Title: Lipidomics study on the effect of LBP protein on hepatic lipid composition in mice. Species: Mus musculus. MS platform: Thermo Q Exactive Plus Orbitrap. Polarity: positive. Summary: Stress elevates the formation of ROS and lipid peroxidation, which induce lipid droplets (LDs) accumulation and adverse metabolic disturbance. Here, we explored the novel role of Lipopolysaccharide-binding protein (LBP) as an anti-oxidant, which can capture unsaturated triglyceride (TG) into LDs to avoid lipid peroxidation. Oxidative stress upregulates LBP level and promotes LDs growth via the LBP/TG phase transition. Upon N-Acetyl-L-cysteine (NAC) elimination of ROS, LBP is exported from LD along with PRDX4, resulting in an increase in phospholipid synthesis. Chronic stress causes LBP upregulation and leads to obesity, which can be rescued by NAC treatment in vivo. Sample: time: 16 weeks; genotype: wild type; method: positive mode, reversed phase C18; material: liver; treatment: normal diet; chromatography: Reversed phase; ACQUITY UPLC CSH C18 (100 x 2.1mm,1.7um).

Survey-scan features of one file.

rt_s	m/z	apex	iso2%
502	883.5354	9.2e5	-
502	575.5058	8.3e5	-
502	809.5772	8.2e5	-
502	769.5028	6.2e5	-
502	905.5166	3.8e5	-
502	791.4844	3.2e5	-
502	747.5200	2.4e5	-
502	906.6089	1.4e5	-
502	831.5606	1.1e5	-
502	900.8045	5.9e4	-
502	853.7288	5.8e4	-
503	861.5523	4.6e5	-
503	718.5423	3.1e5	-
503	840.6265	1.0e5	-
505	820.5286	8.3e5	35
505	862.5129	3.5e5	40
505	940.5295	3.4e5	-
505	866.5269	3.0e5	-
505	934.5122	2.1e5	-
505	889.5307	1.9e5	-
505	600.5233	1.6e5	-
505	1002.5022	1.5e5	-
505	410.7632	1.4e5	-
505	882.4979	1.4e5	-
505	841.6230	1.3e5	-
505	902.5229	1.2e5	-
505	924.5049	1.2e5	-
505	950.4860	1.2e5	-
505	1018.4771	1.1e5	-
505	850.7887	7.8e4	-
505	342.2651	6.4e4	-
505	277.1808	6.3e4	-
505	277.9112	5.8e4	-
505	260.1867	5.8e4	-
506	750.5100	5.9e5	18
506	772.4923	1.6e5	-
506	243.0204	8.4e4	-
506	857.5885	7.9e4	-
506	239.1289	7.9e4	-
506	488.3608	7.2e4	-
